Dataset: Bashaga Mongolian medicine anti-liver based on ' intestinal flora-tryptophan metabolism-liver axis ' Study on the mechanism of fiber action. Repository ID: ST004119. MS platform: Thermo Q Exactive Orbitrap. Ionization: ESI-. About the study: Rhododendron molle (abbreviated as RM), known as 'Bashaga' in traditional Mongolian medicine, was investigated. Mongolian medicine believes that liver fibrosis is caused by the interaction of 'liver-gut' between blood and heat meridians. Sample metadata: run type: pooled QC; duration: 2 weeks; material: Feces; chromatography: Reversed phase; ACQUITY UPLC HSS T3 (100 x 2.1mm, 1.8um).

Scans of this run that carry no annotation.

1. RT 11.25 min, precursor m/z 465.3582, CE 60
strong (>30%): 99.924 116.927
medium (5-30%): 61.987 100.932 115.919

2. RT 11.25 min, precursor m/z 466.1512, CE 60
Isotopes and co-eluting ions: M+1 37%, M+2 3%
strong (>30%): 99.924 116.927
medium (5-30%): 61.987 115.919

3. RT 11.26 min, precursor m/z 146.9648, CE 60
strong (>30%): 61.987

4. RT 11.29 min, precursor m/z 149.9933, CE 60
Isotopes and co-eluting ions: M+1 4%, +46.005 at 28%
strong (>30%): 118.898
medium (5-30%): 61.987 63.991 83.952

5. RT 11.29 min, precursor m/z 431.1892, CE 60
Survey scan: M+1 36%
strong (>30%): 99.925 116.927
medium (5-30%): 61.987 139.976 187.799 210.154 237.815 322.797

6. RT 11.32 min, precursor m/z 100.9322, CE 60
strong (>30%): 100.932
medium (5-30%): 83.929

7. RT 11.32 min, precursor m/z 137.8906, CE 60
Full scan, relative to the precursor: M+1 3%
strong (>30%): 99.924 100.925
medium (5-30%): 93.033 101.923 137.891

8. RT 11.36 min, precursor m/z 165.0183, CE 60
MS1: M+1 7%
strong (>30%): 61.987 66.008 67.099 89.925 161.141

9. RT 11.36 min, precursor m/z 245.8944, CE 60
strong (>30%): 61.987

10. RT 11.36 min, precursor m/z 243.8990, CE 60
strong (>30%): 61.987

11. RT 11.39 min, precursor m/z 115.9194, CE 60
strong (>30%): 99.924
medium (5-30%): 100.924 115.919

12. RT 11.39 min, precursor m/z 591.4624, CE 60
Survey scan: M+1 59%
strong (>30%): 62.812 66.199 66.628 67.892 70.156 70.452 70.645 76.426 92.343 112.182 112.796 157.531 365.720

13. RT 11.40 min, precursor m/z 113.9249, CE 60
strong (>30%): 97.930
medium (5-30%): 113.925

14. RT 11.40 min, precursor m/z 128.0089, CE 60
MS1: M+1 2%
strong (>30%): 99.924
medium (5-30%): 50.057 97.038

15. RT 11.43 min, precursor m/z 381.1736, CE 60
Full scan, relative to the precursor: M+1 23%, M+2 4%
strong (>30%): 99.924 116.927
medium (5-30%): 115.919 117.927

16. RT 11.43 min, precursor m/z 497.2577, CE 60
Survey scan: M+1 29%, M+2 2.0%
strong (>30%): 79.956
medium (5-30%): 163.076
weak (<5%): 96.959

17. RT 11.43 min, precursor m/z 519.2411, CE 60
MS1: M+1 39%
strong (>30%): 79.956
medium (5-30%): 50.072 54.930 61.987 99.862 163.057 324.128 327.384 467.766 491.938

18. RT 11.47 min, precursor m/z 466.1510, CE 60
strong (>30%): 61.987 99.924 116.927 305.716
medium (5-30%): 65.070 115.919 138.897 297.723 417.429

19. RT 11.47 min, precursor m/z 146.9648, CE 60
strong (>30%): 61.987

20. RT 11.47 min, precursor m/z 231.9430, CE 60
strong (>30%): 61.987

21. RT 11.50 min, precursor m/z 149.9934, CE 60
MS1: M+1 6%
strong (>30%): 118.898
medium (5-30%): 56.047 56.050 61.987 63.991

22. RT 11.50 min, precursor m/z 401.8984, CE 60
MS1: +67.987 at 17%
strong (>30%): 61.987

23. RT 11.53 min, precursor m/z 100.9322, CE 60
strong (>30%): 100.932
medium (5-30%): 83.929

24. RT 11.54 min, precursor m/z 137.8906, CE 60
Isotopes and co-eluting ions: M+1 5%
strong (>30%): 93.033 99.924 100.924
medium (5-30%): 101.923 137.891

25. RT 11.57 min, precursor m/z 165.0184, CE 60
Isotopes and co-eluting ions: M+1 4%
strong (>30%): 66.008
medium (5-30%): 97.115 116.125 159.103

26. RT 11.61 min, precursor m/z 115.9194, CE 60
strong (>30%): 99.924
medium (5-30%): 100.925 115.919

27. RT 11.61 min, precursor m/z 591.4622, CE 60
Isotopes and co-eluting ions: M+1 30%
strong (>30%): 50.405 53.287 61.061 62.672 78.407 80.938 84.139 92.343 107.806 112.293 141.263 209.496 271.986 495.617

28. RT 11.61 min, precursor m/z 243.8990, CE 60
strong (>30%): 61.987

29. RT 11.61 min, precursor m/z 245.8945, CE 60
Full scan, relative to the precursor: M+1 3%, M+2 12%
strong (>30%): 61.987

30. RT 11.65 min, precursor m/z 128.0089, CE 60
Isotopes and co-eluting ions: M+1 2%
strong (>30%): 92.342 99.924
medium (5-30%): 50.742 53.366 72.183 73.619 94.312

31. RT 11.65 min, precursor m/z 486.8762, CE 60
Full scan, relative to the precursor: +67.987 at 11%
strong (>30%): 87.209 87.321 89.571 102.633 117.197 136.706 155.730 271.906

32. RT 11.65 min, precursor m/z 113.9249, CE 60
strong (>30%): 97.930
medium (5-30%): 113.925

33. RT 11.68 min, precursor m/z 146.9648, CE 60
strong (>30%): 61.987

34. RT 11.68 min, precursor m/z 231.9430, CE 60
strong (>30%): 61.987

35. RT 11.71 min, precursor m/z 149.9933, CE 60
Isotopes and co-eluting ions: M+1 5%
strong (>30%): 118.898
medium (5-30%): 61.987 63.914 63.991 85.949 132.071

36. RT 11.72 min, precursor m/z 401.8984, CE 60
strong (>30%): 61.987

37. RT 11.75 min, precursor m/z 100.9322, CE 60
strong (>30%): 99.924
medium (5-30%): 100.925 100.932 100.960

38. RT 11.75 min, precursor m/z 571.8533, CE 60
strong (>30%): 122.948 216.080 424.654 435.273

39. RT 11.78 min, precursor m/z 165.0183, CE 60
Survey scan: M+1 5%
strong (>30%): 66.008
medium (5-30%): 51.377 61.987 144.379

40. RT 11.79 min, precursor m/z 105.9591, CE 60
strong (>30%): 105.959
weak (<5%): 57.998 65.013 72.779 80.413 92.340

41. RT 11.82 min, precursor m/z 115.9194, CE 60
strong (>30%): 99.924
medium (5-30%): 100.925 115.919

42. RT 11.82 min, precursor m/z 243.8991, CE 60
strong (>30%): 61.987

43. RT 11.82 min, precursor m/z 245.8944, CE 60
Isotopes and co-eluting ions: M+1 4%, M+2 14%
strong (>30%): 61.987

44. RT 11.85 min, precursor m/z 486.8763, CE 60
strong (>30%): 90.669 97.823 105.703 132.025 164.364 176.795 233.431

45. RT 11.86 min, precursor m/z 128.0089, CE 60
strong (>30%): 51.293 58.666 60.442 71.324 77.471 82.746 84.613 93.094 100.053

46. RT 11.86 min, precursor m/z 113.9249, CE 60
strong (>30%): 97.930
medium (5-30%): 113.925

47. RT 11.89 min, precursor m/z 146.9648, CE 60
strong (>30%): 61.987

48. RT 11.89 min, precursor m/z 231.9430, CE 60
strong (>30%): 61.987

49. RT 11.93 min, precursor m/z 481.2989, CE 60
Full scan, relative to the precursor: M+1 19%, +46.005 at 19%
strong (>30%): 96.959
medium (5-30%): 64.951 79.956 159.872 222.920 300.782 361.664

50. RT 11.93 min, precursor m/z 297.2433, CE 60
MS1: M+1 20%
strong (>30%): 61.987 96.898 98.014 123.146 129.936 261.054

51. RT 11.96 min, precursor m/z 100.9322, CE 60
strong (>30%): 99.924
medium (5-30%): 100.925 100.932 100.960
